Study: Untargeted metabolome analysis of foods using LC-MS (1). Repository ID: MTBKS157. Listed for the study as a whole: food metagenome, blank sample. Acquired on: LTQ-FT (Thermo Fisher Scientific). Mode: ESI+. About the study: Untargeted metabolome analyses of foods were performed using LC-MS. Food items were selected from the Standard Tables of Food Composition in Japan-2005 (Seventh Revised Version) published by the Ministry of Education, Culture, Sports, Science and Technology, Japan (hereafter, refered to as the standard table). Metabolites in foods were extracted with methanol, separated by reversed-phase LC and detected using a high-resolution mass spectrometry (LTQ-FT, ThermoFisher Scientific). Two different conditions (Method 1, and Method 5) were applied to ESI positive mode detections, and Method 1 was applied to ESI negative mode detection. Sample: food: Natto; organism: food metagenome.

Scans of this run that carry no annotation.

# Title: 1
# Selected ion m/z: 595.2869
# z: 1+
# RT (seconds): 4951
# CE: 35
mz | Rel. Int.
----- | -----
583.358 | 100.0
577.507 | 70.5
459.416 | 54.1
416.851 | 30.0
535.509 | 26.2
512.231 | 22.3
524.593 | 21.3
576.415 | 16.5
517.620 | 16.3
287.051 | 15.7
335.377 | 15.6
307.177 | 15.6
269.339 | 14.9
550.504 | 14.7
$$$$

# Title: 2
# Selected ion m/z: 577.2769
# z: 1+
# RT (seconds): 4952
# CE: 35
mz | Rel. Int.
----- | -----
559.395 | 100.0
335.341 | 85.5
457.033 | 11.8
506.526 | 9.9
415.247 | 8.9
463.552 | 8.8
499.138 | 8.8
453.189 | 8.3
530.903 | 7.3
464.983 | 6.2
446.402 | 5.3
477.359 | 4.5
280.828 | 3.2
470.824 | 3.0
$$$$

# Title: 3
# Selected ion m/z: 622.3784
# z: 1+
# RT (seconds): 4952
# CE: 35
mz | Rel. Int.
----- | -----
425.194 | 100.0
359.337 | 8.1
604.660 | 5.3
407.478 | 4.2
603.691 | 3.2
551.355 | 2.4
371.367 | 2.4
599.805 | 2.3
327.364 | 2.2
$$$$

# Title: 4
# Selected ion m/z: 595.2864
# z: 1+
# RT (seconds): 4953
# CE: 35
mz | Rel. Int.
----- | -----
577.581 | 100.0
576.383 | 83.2
477.001 | 35.9
509.251 | 35.8
433.088 | 34.6
480.660 | 31.8
551.362 | 29.4
563.645 | 28.6
263.102 | 26.4
568.677 | 26.0
339.092 | 21.7
555.141 | 19.1
390.147 | 19.0
523.447 | 17.0
$$$$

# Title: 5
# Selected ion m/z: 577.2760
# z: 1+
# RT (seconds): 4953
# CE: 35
mz | Rel. Int.
----- | -----
335.312 | 100.0
559.305 | 75.2
469.961 | 15.8
520.935 | 14.6
317.133 | 14.1
560.423 | 11.1
462.981 | 9.0
231.245 | 7.5
299.254 | 6.4
270.293 | 5.3
506.729 | 4.5
261.025 | 3.9
481.189 | 3.8
406.391 | 3.6
$$$$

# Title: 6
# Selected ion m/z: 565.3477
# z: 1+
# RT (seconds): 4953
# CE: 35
mz | Rel. Int.
----- | -----
384.209 | 100.0
385.246 | 69.5
548.481 | 6.5
254.818 | 5.8
533.802 | 3.6
377.230 | 2.5
453.450 | 2.5
367.037 | 2.4
$$$$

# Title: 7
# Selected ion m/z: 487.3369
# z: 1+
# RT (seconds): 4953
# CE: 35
mz | Rel. Int.
----- | -----
356.124 | 100.0
370.221 | 23.0
469.084 | 10.3
328.073 | 4.6
338.337 | 4.2
416.880 | 3.4
468.079 | 3.1
363.336 | 2.4
382.880 | 2.4
$$$$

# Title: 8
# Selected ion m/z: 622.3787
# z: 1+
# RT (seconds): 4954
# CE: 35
mz | Rel. Int.
----- | -----
425.234 | 100.0
593.481 | 13.1
389.330 | 8.3
407.426 | 5.9
613.205 | 5.8
604.420 | 4.8
509.442 | 3.5
587.141 | 2.9
546.979 | 2.8
557.695 | 2.8
321.213 | 2.7
342.206 | 2.7
371.383 | 2.5
517.143 | 2.5
$$$$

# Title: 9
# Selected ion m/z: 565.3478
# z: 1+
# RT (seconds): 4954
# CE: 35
mz | Rel. Int.
----- | -----
384.203 | 100.0
385.304 | 94.4
452.944 | 16.3
357.025 | 15.4
548.414 | 7.6
364.981 | 4.8
531.222 | 4.8
472.998 | 4.3
246.063 | 4.1
309.344 | 4.0
454.532 | 3.4
443.146 | 3.1
544.504 | 2.7
355.980 | 2.7
$$$$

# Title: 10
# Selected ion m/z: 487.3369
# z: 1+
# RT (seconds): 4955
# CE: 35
mz | Rel. Int.
----- | -----
356.246 | 100.0
370.144 | 43.6
469.239 | 19.1
468.504 | 7.9
475.235 | 3.6
338.331 | 3.4
477.772 | 3.2
442.105 | 3.0
471.695 | 2.8
469.891 | 2.8
470.501 | 2.6
343.322 | 2.5
328.118 | 2.4
$$$$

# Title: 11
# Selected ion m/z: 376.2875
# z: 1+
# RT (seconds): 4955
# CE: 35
mz | Rel. Int.
----- | -----
341.190 | 100.0
358.425 | 82.1
327.266 | 56.1
359.104 | 45.6
330.352 | 39.1
306.949 | 36.8
261.093 | 25.5
364.333 | 24.4
335.027 | 20.6
285.021 | 19.1
211.178 | 18.9
217.178 | 16.6
366.690 | 14.7
345.027 | 13.6
$$$$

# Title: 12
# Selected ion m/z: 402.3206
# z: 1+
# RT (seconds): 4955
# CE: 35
mz | Rel. Int.
----- | -----
384.388 | 100.0
366.334 | 6.5
$$$$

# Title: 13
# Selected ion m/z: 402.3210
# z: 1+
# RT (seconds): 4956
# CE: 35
mz | Rel. Int.
----- | -----
384.445 | 100.0
366.365 | 7.2
$$$$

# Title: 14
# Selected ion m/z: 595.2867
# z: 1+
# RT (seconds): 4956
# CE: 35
mz | Rel. Int.
----- | -----
577.735 | 100.0
368.253 | 77.5
586.346 | 67.2
531.050 | 37.0
407.456 | 32.0
553.570 | 29.1
561.770 | 28.3
559.990 | 17.2
425.831 | 17.2
555.510 | 14.5
552.874 | 14.4
578.478 | 14.2
226.861 | 14.1
440.465 | 13.4
$$$$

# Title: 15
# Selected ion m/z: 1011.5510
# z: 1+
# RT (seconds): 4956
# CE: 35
mz | Rel. Int.
----- | -----
682.473 | 100.0
958.085 | 99.8
880.686 | 92.6
764.444 | 62.3
870.915 | 33.8
992.932 | 28.2
564.233 | 27.8
684.580 | 25.2
965.358 | 22.8
994.515 | 15.6
789.542 | 14.6
939.165 | 14.1
686.608 | 11.3
688.291 | 11.0
$$$$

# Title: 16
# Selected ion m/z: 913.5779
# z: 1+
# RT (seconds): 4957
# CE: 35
mz | Rel. Int.
----- | -----
852.576 | 100.0
856.509 | 63.1
539.746 | 57.6
719.604 | 40.5
866.680 | 40.4
895.503 | 37.3
827.718 | 36.1
820.138 | 31.5
421.410 | 31.1
609.893 | 26.1
765.882 | 26.0
666.399 | 22.5
643.454 | 21.5
723.634 | 20.6
$$$$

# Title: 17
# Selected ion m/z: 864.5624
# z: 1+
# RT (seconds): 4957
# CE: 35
mz | Rel. Int.
----- | -----
839.294 | 100.0
846.678 | 86.6
767.779 | 60.1
684.773 | 42.8
587.896 | 41.2
827.933 | 39.6
756.768 | 35.7
700.514 | 34.8
311.186 | 31.5
728.412 | 31.0
787.231 | 24.5
644.770 | 18.4
826.788 | 16.7
751.030 | 15.7
$$$$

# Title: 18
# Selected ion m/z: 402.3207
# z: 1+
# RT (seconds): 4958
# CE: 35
mz | Rel. Int.
----- | -----
384.450 | 100.0
366.367 | 3.6
119.834 | 2.3
$$$$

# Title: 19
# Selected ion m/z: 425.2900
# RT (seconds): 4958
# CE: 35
mz | Rel. Int.
----- | -----
359.277 | 100.0
341.421 | 28.2
389.244 | 21.4
407.414 | 20.7
263.291 | 13.1
371.309 | 11.3
305.086 | 9.0
294.106 | 8.0
285.146 | 7.4
261.154 | 7.0
329.202 | 6.9
331.199 | 6.6
350.420 | 5.3
303.284 | 5.0
$$$$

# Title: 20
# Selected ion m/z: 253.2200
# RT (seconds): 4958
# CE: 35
mz | Rel. Int.
----- | -----
235.096 | 100.0
217.182 | 17.2
150.991 | 9.4
193.023 | 6.0
197.094 | 4.0
143.058 | 3.6
169.121 | 3.2
156.909 | 3.0
183.155 | 2.9
232.065 | 2.8
165.097 | 2.3
$$$$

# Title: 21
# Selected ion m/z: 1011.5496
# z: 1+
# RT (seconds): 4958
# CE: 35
mz | Rel. Int.
----- | -----
717.442 | 100.0
920.669 | 99.2
699.754 | 90.6
470.389 | 71.7
682.433 | 66.2
732.503 | 51.0
970.788 | 41.7
994.575 | 41.1
697.633 | 40.7
947.540 | 32.0
993.922 | 30.5
601.278 | 18.5
341.206 | 15.5
733.454 | 15.5
$$$$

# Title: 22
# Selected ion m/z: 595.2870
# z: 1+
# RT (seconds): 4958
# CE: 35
mz | Rel. Int.
----- | -----
578.372 | 100.0
487.581 | 51.6
588.126 | 39.9
586.322 | 37.6
556.737 | 35.1
532.231 | 30.7
517.418 | 27.1
577.511 | 23.7
530.262 | 19.9
485.371 | 19.9
369.682 | 19.1
587.426 | 16.6
425.825 | 13.2
550.481 | 13.0
$$$$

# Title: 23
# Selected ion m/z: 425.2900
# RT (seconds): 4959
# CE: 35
mz | Rel. Int.
----- | -----
359.283 | 100.0
407.356 | 38.2
389.222 | 19.0
331.322 | 16.7
341.276 | 14.0
325.306 | 13.8
275.277 | 10.7
261.197 | 10.4
371.284 | 9.7
379.298 | 7.3
243.300 | 6.5
263.177 | 6.2
219.218 | 5.9
273.178 | 5.6
$$$$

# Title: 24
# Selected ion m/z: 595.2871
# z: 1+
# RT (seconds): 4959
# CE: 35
mz | Rel. Int.
----- | -----
578.398 | 100.0
531.038 | 56.3
552.479 | 51.0
499.852 | 24.5
522.669 | 22.8
520.965 | 21.8
551.168 | 17.9
559.641 | 15.4
481.257 | 15.4
495.542 | 14.1
448.348 | 12.6
357.422 | 12.3
457.322 | 12.0
482.575 | 11.6
$$$$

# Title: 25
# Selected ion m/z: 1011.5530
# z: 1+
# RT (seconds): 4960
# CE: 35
mz | Rel. Int.
----- | -----
951.875 | 100.0
683.352 | 90.8
960.067 | 77.5
834.683 | 67.7
847.896 | 64.7
685.356 | 59.0
770.094 | 56.4
967.549 | 49.8
838.329 | 40.5
893.696 | 39.9
782.456 | 39.8
553.156 | 32.7
962.489 | 32.6
898.454 | 30.7
$$$$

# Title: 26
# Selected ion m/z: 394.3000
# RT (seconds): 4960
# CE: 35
mz | Rel. Int.
----- | -----
376.415 | 100.0
303.908 | 75.8
377.321 | 36.7
370.350 | 31.9
353.148 | 28.9
281.912 | 27.5
269.230 | 27.3
136.863 | 19.7
213.148 | 17.8
225.078 | 15.8
251.152 | 13.9
276.871 | 12.0
289.171 | 11.0
275.228 | 11.0
$$$$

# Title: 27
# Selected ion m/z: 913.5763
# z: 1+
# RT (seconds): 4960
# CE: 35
mz | Rel. Int.
----- | -----
619.503 | 100.0
854.462 | 94.2
879.320 | 48.1
516.003 | 42.2
787.457 | 28.4
$$$$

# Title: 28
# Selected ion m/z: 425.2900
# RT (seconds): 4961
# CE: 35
mz | Rel. Int.
----- | -----
359.312 | 100.0
407.191 | 33.2
331.376 | 25.1
389.356 | 21.7
261.182 | 19.4
317.075 | 14.9
353.088 | 14.0
317.744 | 13.4
263.184 | 12.9
371.383 | 11.0
126.954 | 9.9
307.062 | 8.6
312.166 | 8.6
406.448 | 7.2
$$$$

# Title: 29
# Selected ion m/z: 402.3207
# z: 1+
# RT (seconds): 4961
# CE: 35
mz | Rel. Int.
----- | -----
385.394 | 100.0
384.660 | 10.8
367.436 | 4.8
$$$$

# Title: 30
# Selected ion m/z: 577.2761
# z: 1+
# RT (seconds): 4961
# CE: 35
mz | Rel. Int.
----- | -----
335.289 | 100.0
560.297 | 76.4
559.653 | 60.1
490.817 | 40.7
424.329 | 40.6
318.322 | 31.2
243.155 | 21.5
422.160 | 19.9
316.150 | 18.7
261.980 | 15.4
317.227 | 14.3
429.102 | 13.8
225.174 | 13.5
297.241 | 13.0
$$$$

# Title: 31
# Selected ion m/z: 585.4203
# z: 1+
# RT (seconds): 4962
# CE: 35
mz | Rel. Int.
----- | -----
412.236 | 100.0
535.435 | 18.7
567.752 | 15.4
568.424 | 8.3
549.681 | 7.9
338.945 | 7.7
384.305 | 7.4
567.120 | 7.3
398.464 | 6.2
468.380 | 6.0
493.263 | 6.0
369.751 | 4.8
345.165 | 4.3
289.219 | 4.3
$$$$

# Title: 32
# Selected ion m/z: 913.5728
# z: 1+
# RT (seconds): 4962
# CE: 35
mz | Rel. Int.
----- | -----
855.951 | 100.0
751.801 | 90.4
869.633 | 90.0
833.601 | 86.7
629.859 | 85.1
894.574 | 70.2
796.522 | 68.8
839.165 | 64.8
499.110 | 52.6
776.091 | 52.0
371.299 | 44.8
790.968 | 44.7
599.474 | 44.6
826.643 | 44.3
$$$$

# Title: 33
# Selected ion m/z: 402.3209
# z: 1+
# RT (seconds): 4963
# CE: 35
mz | Rel. Int.
----- | -----
385.302 | 100.0
367.284 | 6.3
$$$$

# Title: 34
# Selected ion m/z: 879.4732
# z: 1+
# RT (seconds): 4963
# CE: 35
mz | Rel. Int.
----- | -----
861.622 | 100.0
590.157 | 81.3
860.440 | 69.0
742.608 | 64.2
663.203 | 56.1
713.216 | 54.2
677.279 | 45.1
532.127 | 35.2
719.222 | 35.2
551.085 | 33.4
707.285 | 29.8
765.514 | 28.0
819.357 | 26.2
633.466 | 24.3
$$$$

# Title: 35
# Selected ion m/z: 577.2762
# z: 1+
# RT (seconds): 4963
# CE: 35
mz | Rel. Int.
----- | -----
335.232 | 100.0
559.240 | 80.4
560.257 | 50.2
336.384 | 45.2
317.280 | 21.1
415.297 | 18.5
507.743 | 9.8
416.320 | 7.7
504.476 | 5.8
506.324 | 5.3
543.218 | 5.0
542.478 | 4.4
544.747 | 4.4
463.754 | 4.3
$$$$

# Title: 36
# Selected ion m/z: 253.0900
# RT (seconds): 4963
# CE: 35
mz | Rel. Int.
----- | -----
235.206 | 100.0
217.172 | 36.1
151.045 | 21.4
225.287 | 17.4
183.128 | 10.0
206.099 | 9.8
196.993 | 9.3
243.965 | 7.1
169.023 | 6.7
171.131 | 6.5
153.140 | 3.8
177.051 | 3.6
199.169 | 3.2
117.152 | 2.9
$$$$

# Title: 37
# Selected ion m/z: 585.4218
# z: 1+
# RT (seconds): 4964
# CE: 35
mz | Rel. Int.
----- | -----
412.243 | 100.0
573.565 | 34.1
567.461 | 30.2
497.699 | 24.2
566.579 | 19.4
407.659 | 17.2
514.369 | 12.4
312.152 | 11.3
375.403 | 10.0
429.502 | 9.7
398.335 | 8.6
545.122 | 8.4
469.693 | 5.3
382.367 | 3.8
$$$$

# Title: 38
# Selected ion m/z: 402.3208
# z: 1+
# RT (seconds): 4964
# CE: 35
mz | Rel. Int.
----- | -----
385.366 | 100.0
367.360 | 9.5
$$$$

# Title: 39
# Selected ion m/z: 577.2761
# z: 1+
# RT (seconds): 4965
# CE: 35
mz | Rel. Int.
----- | -----
559.372 | 100.0
335.313 | 92.5
560.322 | 78.9
336.288 | 70.7
317.229 | 22.6
243.094 | 16.8
479.747 | 16.8
261.162 | 15.9
318.323 | 15.1
548.908 | 14.5
503.062 | 9.9
416.442 | 9.0
553.840 | 7.7
427.158 | 7.3
$$$$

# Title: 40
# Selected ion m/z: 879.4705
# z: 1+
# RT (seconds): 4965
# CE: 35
mz | Rel. Int.
----- | -----
860.706 | 100.0
480.681 | 81.3
834.562 | 73.2
832.434 | 61.3
580.546 | 57.5
833.859 | 53.9
790.783 | 49.7
619.528 | 44.3
678.491 | 43.9
424.722 | 36.7
279.091 | 35.6
862.806 | 31.4
524.531 | 28.4
661.465 | 28.3
$$$$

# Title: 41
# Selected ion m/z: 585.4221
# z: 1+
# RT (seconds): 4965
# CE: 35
mz | Rel. Int.
----- | -----
412.340 | 100.0
567.597 | 21.6
398.204 | 20.9
536.382 | 18.2
468.313 | 14.6
568.378 | 13.0
540.534 | 12.9
451.305 | 12.5
322.142 | 12.2
566.235 | 12.0
470.433 | 11.2
415.742 | 10.7
572.704 | 9.9
439.514 | 9.8
$$$$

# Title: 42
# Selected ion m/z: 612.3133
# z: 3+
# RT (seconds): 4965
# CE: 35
mz | Rel. Int.
----- | -----
1826.005 | 100.0
1831.920 | 36.8
1754.899 | 7.3
723.493 | 7.3
568.363 | 6.2
553.235 | 4.7
375.337 | 4.3
1735.303 | 3.5
852.691 | 3.5
1837.115 | 3.4
799.304 | 3.0
477.047 | 2.9
1780.747 | 2.9
597.568 | 2.9
$$$$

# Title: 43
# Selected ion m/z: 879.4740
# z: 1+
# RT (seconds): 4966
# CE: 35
mz | Rel. Int.
----- | -----
724.711 | 100.0
696.943 | 98.4
582.325 | 72.7
517.365 | 60.8
691.028 | 49.0
$$$$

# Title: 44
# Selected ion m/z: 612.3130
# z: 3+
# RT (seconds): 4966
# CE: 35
mz | Rel. Int.
----- | -----
1807.307 | 100.0
1730.709 | 63.2
595.231 | 54.5
852.241 | 30.0
593.586 | 28.6
602.946 | 25.6
1822.742 | 24.9
269.316 | 16.2
594.436 | 14.7
1824.930 | 14.3
863.405 | 13.1
361.207 | 11.8
1835.205 | 11.6
472.800 | 10.6
$$$$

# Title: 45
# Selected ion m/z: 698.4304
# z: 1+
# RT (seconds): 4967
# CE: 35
mz | Rel. Int.
----- | -----
356.972 | 100.0
680.343 | 68.5
675.109 | 39.7
544.859 | 36.8
681.016 | 36.2
533.682 | 35.1
636.549 | 33.8
679.168 | 33.3
608.198 | 25.7
426.414 | 23.3
653.346 | 22.3
689.616 | 21.9
654.492 | 21.3
552.541 | 21.0
$$$$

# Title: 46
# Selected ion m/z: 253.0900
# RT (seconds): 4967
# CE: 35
mz | Rel. Int.
----- | -----
235.155 | 100.0
150.870 | 28.0
217.170 | 18.2
206.227 | 12.2
207.033 | 11.2
193.160 | 9.7
81.115 | 9.2
211.199 | 8.9
224.959 | 8.9
239.167 | 8.8
189.134 | 7.0
146.116 | 5.3
151.982 | 5.0
197.207 | 5.0
$$$$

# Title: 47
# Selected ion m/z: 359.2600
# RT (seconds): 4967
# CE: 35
mz | Rel. Int.
----- | -----
341.256 | 100.0
251.210 | 23.3
228.135 | 10.3
315.204 | 9.3
226.974 | 7.9
247.222 | 7.3
265.121 | 6.9
312.955 | 4.9
314.383 | 3.8
240.036 | 3.5
323.396 | 2.9
240.927 | 2.9
316.332 | 2.5
$$$$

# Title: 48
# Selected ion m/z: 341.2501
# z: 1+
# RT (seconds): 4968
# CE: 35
mz | Rel. Int.
----- | -----
323.240 | 100.0
247.256 | 5.7
305.286 | 2.6
231.128 | 2.1
$$$$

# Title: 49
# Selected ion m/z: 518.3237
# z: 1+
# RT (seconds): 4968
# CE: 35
mz | Rel. Int.
----- | -----
500.449 | 100.0
184.118 | 19.9
490.558 | 2.6
478.108 | 2.6
426.488 | 2.4
369.190 | 2.4
$$$$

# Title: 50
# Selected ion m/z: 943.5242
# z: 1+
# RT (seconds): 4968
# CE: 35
mz | Rel. Int.
----- | -----
862.925 | 100.0
828.576 | 98.5
687.549 | 97.8
811.650 | 79.5
659.452 | 69.4
824.620 | 64.7
898.491 | 60.9
556.486 | 58.2
489.264 | 55.2
925.182 | 54.2
842.724 | 53.9
897.874 | 47.1
797.437 | 43.9
346.064 | 40.9
$$$$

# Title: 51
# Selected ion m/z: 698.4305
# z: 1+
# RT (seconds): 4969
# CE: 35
mz | Rel. Int.
----- | -----
599.427 | 100.0
686.850 | 98.2
666.727 | 85.6
689.876 | 47.6
676.072 | 43.6
538.465 | 41.9
653.897 | 39.6
350.995 | 26.1
205.876 | 23.8
589.118 | 19.8
552.065 | 16.9
511.981 | 15.5
420.426 | 15.2
284.076 | 12.0
$$$$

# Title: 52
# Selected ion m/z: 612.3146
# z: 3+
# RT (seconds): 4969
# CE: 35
mz | Rel. Int.
----- | -----
595.493 | 100.0
1834.337 | 97.3
1785.233 | 89.6
593.025 | 81.1
1822.269 | 74.5
1802.798 | 68.4
1794.821 | 66.1
602.789 | 54.2
1800.048 | 53.8
593.766 | 49.7
530.378 | 41.1
594.770 | 40.4
603.529 | 35.8
490.006 | 35.4
$$$$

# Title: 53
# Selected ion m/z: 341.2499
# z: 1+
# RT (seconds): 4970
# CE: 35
mz | Rel. Int.
----- | -----
323.360 | 100.0
245.223 | 2.9
247.254 | 2.8
175.151 | 2.1
305.323 | 2.0
$$$$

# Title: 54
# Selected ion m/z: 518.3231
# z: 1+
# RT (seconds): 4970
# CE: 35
mz | Rel. Int.
----- | -----
500.410 | 100.0
184.062 | 13.6
426.923 | 8.3
482.276 | 5.1
368.933 | 3.9
443.210 | 3.8
419.823 | 3.2
269.238 | 3.2
447.419 | 2.5
505.268 | 2.5
270.120 | 2.5
386.980 | 2.0
$$$$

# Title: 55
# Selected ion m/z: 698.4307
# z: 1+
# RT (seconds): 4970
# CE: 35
mz | Rel. Int.
----- | -----
562.314 | 100.0
357.314 | 83.5
639.329 | 47.6
680.524 | 30.1
644.544 | 28.6
517.963 | 23.1
679.286 | 22.7
613.132 | 22.2
469.385 | 19.9
652.518 | 18.0
339.307 | 17.0
518.946 | 16.7
347.272 | 16.7
576.743 | 16.4
$$$$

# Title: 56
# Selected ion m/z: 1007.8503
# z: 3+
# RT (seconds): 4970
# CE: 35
mz | Rel. Int.
----- | -----
1993.563 | 100.0
1969.252 | 64.6
1985.281 | 26.7
1992.905 | 25.9
1860.982 | 25.8
1898.117 | 19.0
1947.585 | 18.3
1981.516 | 18.0
1906.615 | 14.5
1943.507 | 12.9
1931.651 | 12.4
1974.911 | 11.8
1982.464 | 10.8
1894.417 | 10.4
$$$$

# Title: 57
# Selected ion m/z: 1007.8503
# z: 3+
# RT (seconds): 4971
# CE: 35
mz | Rel. Int.
----- | -----
1905.662 | 100.0
1964.069 | 68.3
1979.161 | 61.8
1955.997 | 46.2
1991.674 | 45.1
1928.558 | 35.7
1985.583 | 35.3
1960.953 | 35.3
1996.884 | 33.7
1969.250 | 33.2
1908.106 | 32.7
1929.900 | 32.7
1994.631 | 27.2
1998.855 | 26.0
$$$$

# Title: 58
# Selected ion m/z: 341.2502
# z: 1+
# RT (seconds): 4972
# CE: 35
mz | Rel. Int.
----- | -----
323.284 | 100.0
247.310 | 4.4
161.105 | 2.1
$$$$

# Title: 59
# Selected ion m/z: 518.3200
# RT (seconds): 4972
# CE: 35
mz | Rel. Int.
----- | -----
500.371 | 100.0
184.021 | 20.3
369.321 | 3.1
509.059 | 2.4
457.146 | 2.2
279.180 | 2.1
461.250 | 2.1
$$$$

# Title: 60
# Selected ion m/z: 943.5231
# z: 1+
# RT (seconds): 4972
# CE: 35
mz | Rel. Int.
----- | -----
893.360 | 100.0
882.539 | 94.3
918.907 | 83.2
629.249 | 68.9
853.048 | 57.2
501.255 | 46.0
734.123 | 44.5
838.742 | 34.6
361.198 | 23.1
594.308 | 22.1
783.517 | 13.7
742.440 | 12.4
757.608 | 12.4
$$$$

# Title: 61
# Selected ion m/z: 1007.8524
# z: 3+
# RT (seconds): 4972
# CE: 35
mz | Rel. Int.
----- | -----
1986.343 | 100.0
1972.331 | 69.6
1920.646 | 48.4
1970.063 | 47.0
1852.203 | 32.5
1983.387 | 30.2
1962.273 | 25.1
1999.976 | 24.5
1903.442 | 23.9
1959.112 | 22.4
1984.627 | 18.4
1962.969 | 18.1
1997.879 | 17.6
1939.169 | 17.3
$$$$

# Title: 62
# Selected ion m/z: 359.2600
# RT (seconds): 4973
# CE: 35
mz | Rel. Int.
----- | -----
341.185 | 100.0
251.316 | 17.5
342.021 | 8.4
328.254 | 3.5
247.135 | 3.5
212.949 | 2.9
135.051 | 2.7
290.289 | 2.4
$$$$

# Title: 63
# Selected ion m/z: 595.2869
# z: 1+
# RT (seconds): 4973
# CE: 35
mz | Rel. Int.
----- | -----
577.322 | 100.0
335.269 | 26.5
576.722 | 20.9
317.383 | 12.2
468.126 | 10.9
472.143 | 7.7
529.941 | 7.0
440.425 | 6.1
521.069 | 5.9
464.458 | 5.5
578.209 | 4.7
277.255 | 4.1
471.197 | 3.9
535.921 | 3.8
$$$$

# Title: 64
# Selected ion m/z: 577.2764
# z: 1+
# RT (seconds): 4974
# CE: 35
mz | Rel. Int.
----- | -----
559.262 | 100.0
335.281 | 93.0
243.173 | 21.4
415.256 | 18.8
316.979 | 9.2
173.100 | 8.4
423.312 | 4.8
545.927 | 3.9
299.223 | 2.9
337.384 | 2.7
394.279 | 2.5
$$$$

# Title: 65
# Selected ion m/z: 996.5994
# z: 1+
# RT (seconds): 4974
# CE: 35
mz | Rel. Int.
----- | -----
978.728 | 100.0
816.158 | 75.0
922.968 | 63.8
940.950 | 45.9
865.773 | 38.2
670.646 | 36.9
705.925 | 35.5
645.050 | 34.6
329.041 | 29.3
907.924 | 27.2
618.114 | 26.7
804.729 | 21.7
512.500 | 21.7
698.134 | 20.3
$$$$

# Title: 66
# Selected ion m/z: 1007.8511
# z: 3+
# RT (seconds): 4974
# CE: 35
mz | Rel. Int.
----- | -----
1989.409 | 100.0
1969.661 | 46.9
1959.325 | 35.8
1953.584 | 27.6
1993.910 | 22.5
1990.150 | 19.7
1966.548 | 16.3
1973.929 | 14.0
1937.100 | 14.0
1968.774 | 12.6
1949.366 | 12.0
1820.093 | 10.9
1945.564 | 9.5
1994.814 | 9.0
$$$$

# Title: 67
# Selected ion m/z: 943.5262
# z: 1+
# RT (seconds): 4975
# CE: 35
mz | Rel. Int.
----- | -----
771.405 | 100.0
925.537 | 92.4
763.862 | 85.9
890.718 | 60.2
601.643 | 44.5
749.831 | 39.1
699.202 | 36.1
679.044 | 32.1
762.978 | 25.4
846.823 | 22.6
907.578 | 22.2
831.455 | 13.2
598.273 | 10.5
514.311 | 10.5
$$$$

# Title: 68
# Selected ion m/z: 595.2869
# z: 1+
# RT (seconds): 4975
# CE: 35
mz | Rel. Int.
----- | -----
577.176 | 100.0
335.348 | 31.4
559.328 | 12.7
476.917 | 5.9
580.216 | 4.4
471.741 | 4.3
502.267 | 4.0
415.437 | 3.3
548.638 | 3.2
544.931 | 3.1
284.089 | 3.0
349.187 | 2.8
355.299 | 2.8
535.745 | 2.8
$$$$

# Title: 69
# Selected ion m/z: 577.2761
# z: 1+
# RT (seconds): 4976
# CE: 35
mz | Rel. Int.
----- | -----
559.317 | 100.0
335.351 | 88.8
317.322 | 16.5
243.175 | 12.6
415.264 | 12.2
261.322 | 7.6
423.320 | 3.4
$$$$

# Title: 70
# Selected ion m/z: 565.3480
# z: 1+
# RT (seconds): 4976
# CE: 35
mz | Rel. Int.
----- | -----
384.181 | 100.0
546.546 | 13.7
498.737 | 5.4
348.130 | 4.2
329.084 | 4.1
391.350 | 3.4
291.174 | 3.1
398.783 | 2.8
452.502 | 2.6
205.050 | 2.5
294.313 | 2.4
556.920 | 2.4
547.351 | 2.3
435.044 | 2.3
$$$$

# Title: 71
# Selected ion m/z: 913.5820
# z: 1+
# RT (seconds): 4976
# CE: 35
mz | Rel. Int.
----- | -----
667.504 | 100.0
895.322 | 58.2
794.275 | 34.5
873.201 | 29.0
715.227 | 28.8
724.699 | 23.1
706.293 | 21.0
799.546 | 20.6
809.882 | 19.8
772.189 | 18.1
593.296 | 17.7
784.092 | 16.6
482.400 | 16.3
828.342 | 15.7
$$$$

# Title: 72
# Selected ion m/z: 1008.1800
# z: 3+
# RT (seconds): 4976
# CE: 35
mz | Rel. Int.
----- | -----
1945.329 | 100.0
1983.737 | 91.9
1965.398 | 80.1
1963.929 | 79.9
1995.942 | 70.1
1972.388 | 55.0
1976.560 | 52.1
1994.186 | 45.4
1939.711 | 40.0
1948.343 | 38.7
1968.251 | 36.3
1924.361 | 25.5
1978.448 | 22.3
1990.227 | 22.0
$$$$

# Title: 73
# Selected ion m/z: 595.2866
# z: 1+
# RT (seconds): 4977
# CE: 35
mz | Rel. Int.
----- | -----
577.213 | 100.0
559.478 | 21.2
576.578 | 18.5
570.420 | 17.6
585.948 | 17.5
564.320 | 16.0
578.611 | 15.6
552.544 | 11.9
480.977 | 10.9
317.122 | 9.7
259.215 | 8.3
223.222 | 8.3
583.609 | 7.5
475.300 | 5.8
$$$$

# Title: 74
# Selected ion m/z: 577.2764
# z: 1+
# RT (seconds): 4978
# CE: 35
mz | Rel. Int.
----- | -----
559.242 | 100.0
335.263 | 93.5
415.358 | 15.4
317.255 | 11.7
261.280 | 6.4
567.636 | 3.7
423.375 | 3.4
299.344 | 2.6
$$$$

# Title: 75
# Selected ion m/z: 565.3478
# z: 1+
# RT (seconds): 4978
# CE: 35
mz | Rel. Int.
----- | -----
384.298 | 100.0
383.684 | 12.5
356.133 | 8.3
546.537 | 5.0
254.276 | 4.8
487.384 | 3.4
399.458 | 2.9
490.852 | 2.6
486.336 | 2.0
$$$$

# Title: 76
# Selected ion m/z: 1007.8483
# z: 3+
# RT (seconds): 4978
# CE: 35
mz | Rel. Int.
----- | -----
1923.703 | 100.0
1994.487 | 68.3
1978.928 | 44.9
1995.214 | 39.7
1991.959 | 21.9
1973.380 | 20.0
1965.097 | 18.1
1968.504 | 17.0
1907.835 | 14.9
1985.103 | 14.6
1970.974 | 10.2
1993.416 | 9.9
1937.765 | 9.7
1996.846 | 8.9
$$$$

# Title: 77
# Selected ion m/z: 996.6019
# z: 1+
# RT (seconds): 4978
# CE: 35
mz | Rel. Int.
----- | -----
978.137 | 100.0
973.333 | 64.8
710.855 | 52.7
708.004 | 52.3
915.857 | 48.5
930.188 | 42.4
547.131 | 40.3
771.245 | 38.6
853.419 | 37.4
536.287 | 35.2
560.255 | 30.9
617.458 | 29.9
661.341 | 26.4
878.431 | 25.9
$$$$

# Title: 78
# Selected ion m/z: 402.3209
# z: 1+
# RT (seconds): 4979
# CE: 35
mz | Rel. Int.
----- | -----
384.401 | 100.0
366.461 | 5.4
$$$$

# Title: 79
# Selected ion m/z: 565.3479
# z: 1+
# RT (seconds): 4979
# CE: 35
mz | Rel. Int.
----- | -----
384.288 | 100.0
546.550 | 6.5
356.434 | 6.4
491.126 | 4.1
451.346 | 3.8
366.311 | 3.7
486.821 | 3.5
522.890 | 3.3
338.890 | 3.0
219.136 | 2.8
254.263 | 2.5
$$$$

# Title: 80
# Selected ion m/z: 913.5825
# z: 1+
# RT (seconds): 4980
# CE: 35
mz | Rel. Int.
----- | -----
895.301 | 100.0
856.087 | 64.0
843.187 | 45.5
900.554 | 45.4
644.717 | 32.8
572.565 | 32.6
682.508 | 29.1
667.044 | 27.4
830.090 | 23.6
832.913 | 19.3
473.290 | 15.4
594.389 | 13.6
864.017 | 13.6
453.966 | 12.2
$$$$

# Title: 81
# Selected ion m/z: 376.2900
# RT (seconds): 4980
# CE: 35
mz | Rel. Int.
----- | -----
358.357 | 100.0
341.321 | 96.8
359.096 | 69.5
312.289 | 40.6
345.274 | 25.0
211.077 | 24.2
325.066 | 23.5
217.082 | 21.9
367.159 | 17.8
305.304 | 17.8
343.697 | 17.8
322.368 | 16.7
244.830 | 15.0
287.303 | 14.6
$$$$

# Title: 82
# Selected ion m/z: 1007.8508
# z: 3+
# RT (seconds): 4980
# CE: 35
mz | Rel. Int.
----- | -----
1959.008 | 100.0
1937.257 | 49.6
1989.141 | 42.4
1887.069 | 25.5
1938.038 | 24.6
1974.650 | 21.0
1999.433 | 20.2
1906.517 | 19.9
1909.696 | 18.4
1952.094 | 16.7
1973.379 | 13.0
1939.733 | 10.7
1936.092 | 10.7
1983.055 | 10.3
$$$$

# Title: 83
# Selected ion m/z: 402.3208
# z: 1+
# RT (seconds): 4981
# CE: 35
mz | Rel. Int.
----- | -----
384.383 | 100.0
366.362 | 7.6
120.078 | 2.2
$$$$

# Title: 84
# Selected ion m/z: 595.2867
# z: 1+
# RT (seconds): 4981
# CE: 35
mz | Rel. Int.
----- | -----
578.366 | 100.0
335.253 | 44.4
577.338 | 37.3
560.315 | 24.8
584.591 | 11.8
457.016 | 11.0
173.121 | 10.1
526.309 | 9.8
329.343 | 9.1
579.205 | 8.1
439.274 | 7.0
467.991 | 6.2
525.210 | 5.8
270.290 | 5.2
$$$$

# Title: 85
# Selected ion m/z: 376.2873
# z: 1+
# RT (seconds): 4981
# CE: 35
mz | Rel. Int.
----- | -----
341.376 | 100.0
359.301 | 55.0
327.072 | 44.2
211.086 | 42.0
360.779 | 25.7
365.112 | 25.6
227.018 | 17.1
209.108 | 16.8
278.121 | 11.9
268.979 | 11.2
340.254 | 9.4
165.191 | 9.2
202.940 | 9.2
316.017 | 7.5
$$$$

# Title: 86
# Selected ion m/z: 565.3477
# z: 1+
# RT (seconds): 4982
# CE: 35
mz | Rel. Int.
----- | -----
385.247 | 100.0
384.279 | 86.8
548.577 | 7.0
357.427 | 5.9
341.805 | 4.6
356.301 | 4.0
481.222 | 3.7
516.520 | 2.9
547.751 | 2.7
389.365 | 2.6
254.081 | 2.6
367.382 | 2.5
$$$$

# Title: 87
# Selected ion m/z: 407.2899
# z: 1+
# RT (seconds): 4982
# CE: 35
mz | Rel. Int.
----- | -----
390.255 | 100.0
389.364 | 50.7
261.166 | 41.5
372.342 | 40.1
344.374 | 25.9
128.908 | 14.8
147.001 | 14.2
243.183 | 8.8
130.001 | 8.0
361.927 | 7.7
274.936 | 7.0
361.309 | 5.6
278.787 | 4.5
132.996 | 4.4
$$$$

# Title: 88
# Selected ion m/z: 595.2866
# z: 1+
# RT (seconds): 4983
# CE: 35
mz | Rel. Int.
----- | -----
578.344 | 100.0
577.371 | 69.5
559.049 | 56.5
335.212 | 53.1
560.446 | 33.6
336.412 | 21.0
503.581 | 20.9
550.309 | 20.2
530.478 | 17.7
555.963 | 17.5
408.155 | 16.0
281.850 | 15.2
379.300 | 13.8
583.931 | 12.6
$$$$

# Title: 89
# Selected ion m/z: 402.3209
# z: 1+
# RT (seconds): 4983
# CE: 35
mz | Rel. Int.
----- | -----
384.438 | 100.0
366.356 | 5.9
$$$$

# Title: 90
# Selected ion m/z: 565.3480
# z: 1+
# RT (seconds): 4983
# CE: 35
mz | Rel. Int.
----- | -----
384.161 | 100.0
385.275 | 94.3
548.260 | 9.5
357.119 | 5.7
547.415 | 5.4
356.345 | 5.1
212.965 | 3.0
352.950 | 2.8
367.113 | 2.0
408.459 | 2.0
$$$$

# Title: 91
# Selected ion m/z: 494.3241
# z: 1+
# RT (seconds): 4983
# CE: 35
mz | Rel. Int.
----- | -----
476.468 | 100.0
184.081 | 11.7
353.429 | 5.0
344.800 | 2.2
$$$$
